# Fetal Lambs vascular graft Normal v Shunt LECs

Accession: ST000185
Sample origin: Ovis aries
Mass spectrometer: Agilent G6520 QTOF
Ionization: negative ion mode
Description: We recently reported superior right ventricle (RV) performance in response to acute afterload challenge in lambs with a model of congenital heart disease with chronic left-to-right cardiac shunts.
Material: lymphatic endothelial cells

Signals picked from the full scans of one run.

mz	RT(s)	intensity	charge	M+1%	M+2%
866.005	116	4.6e3	-	-	-
966.000	117	1.9e5	-	-	-
599.527	119	2.6e3	-	-	-
623.572	122	4.7e3	1	44	10
433.296	122	3.6e3	1	32	-
915.597	122	3.5e3	1	58	-
595.541	122	3.4e3	-	-	-
591.584	122	3.2e3	1	40	-
916.596	122	2.3e3	-	-	-
609.556	122	2.3e3	-	-	-
651.607	122	2.2e3	1	38	15
581.526	122	1.8e3	1	37	-
563.552	123	7.1e3	1	38	-
535.520	123	5.2e3	1	35	-
426.361	123	3.0e3	1	32	-
396.348	123	2.7e3	1	39	-
417.321	124	5.8e3	-	-	-
284.271	124	2.3e3	-	-	-
563.340	125	4.3e3	1	57	28
655.419	125	3.0e3	1	46	-
223.032	125	2.0e3	-	-	-
394.367	125	1.8e3	1	40	-
242.177	126	1.0e4	-	-	-
59.015	126	6.7e3	-	-	-
585.342	126	6.6e3	1	39	-
223.134	127	2.0e4	-	-	-
381.229	127	3.1e3	1	35	-
308.296	128	8.9e3	-	-	-
880.020	128	4.9e3	-	-	-
207.065	128	4.7e3	-	-	-
364.357	128	2.5e3	-	-	-
334.310	128	2.4e3	1	32	-
354.853	128	2.2e3	-	-	-
1030.011	128	2.1e3	1	26	-
980.017	129	3.6e5	1	22	4
336.327	129	1.5e5	1	23	4
996.011	129	1.9e4	-	-	-
366.339	130	4.3e3	-	-	-
235.019	131	3.8e3	-	-	-
388.814	131	2.8e3	-	-	-
352.853	131	2.6e3	-	-	-
207.010	132	6.7e3	-	-	-
205.160	132	6.1e3	-	-	-
386.818	132	2.4e3	-	-	-
309.298	132	2.3e3	-	-	-
123.012	134	7.9e3	-	-	-
221.023	135	9.4e3	1	11	-
249.016	135	4.1e3	-	-	-
375.132	136	2.2e3	-	-	-
263.036	137	2.5e3	-	-	-
179.015	138	3.0e3	-	-	-
240.969	139	1.1e4	1	8	60
244.966	139	4.8e3	-	-	-
410.858	139	2.6e3	-	-	-
141.016	139	2.3e3	-	-	-
304.988	141	2.4e3	-	-	-
408.861	142	2.1e3	-	-	-
605.997	142	1.8e3	-	-	-
255.088	144	6.3e3	1	19	-
188.941	144	2.3e3	-	-	-
201.025	145	1.3e4	1	21	-
193.028	145	2.3e3	-	-	-
339.198	145	1.9e3	-	-	-
189.005	145	1.8e3	-	-	-
254.902	145	1.8e3	-	-	-
300.992	146	5.6e3	1	14	62
187.008	146	5.3e3	-	-	-
203.011	147	2.5e3	-	-	-
188.007	148	2.3e3	-	-	-
194.879	148	2.2e3	-	-	-
280.943	148	1.9e3	-	-	-
172.958	149	1.1e4	1	11	-
154.947	149	1.0e4	-	-	-
136.936	149	3.0e3	-	-	-
247.046	149	2.7e3	-	-	-
278.944	150	3.2e3	-	-	-
116.962	150	2.4e3	-	-	-
194.936	150	1.9e3	-	-	-
115.076	152	3.0e3	-	-	-
194.877	152	2.3e3	-	-	-
216.926	153	4.5e3	-	-	-
186.971	153	4.0e3	-	-	-
182.965	153	2.5e3	-	-	-
153.061	153	1.9e3	-	-	-
361.011	155	2.7e3	-	-	-
430.913	155	1.9e3	-	-	-
199.170	156	2.5e3	-	-	-
286.976	156	2.3e3	-	-	-
297.243	156	2.2e3	-	-	-
171.137	158	3.6e3	-	-	-
165.035	158	2.8e3	-	-	-
171.102	158	2.4e3	-	-	-
339.201	158	2.4e3	-	-	-
867.002	158	2.4e3	-	-	-
193.032	158	1.9e3	-	-	-
966.998	159	1.0e5	1	18	4
982.992	159	8.2e4	1	21	4
955.973	159	7.2e4	1	20	-
119.036	159	5.8e4	1	8	-
281.248	159	2.4e4	1	24	-
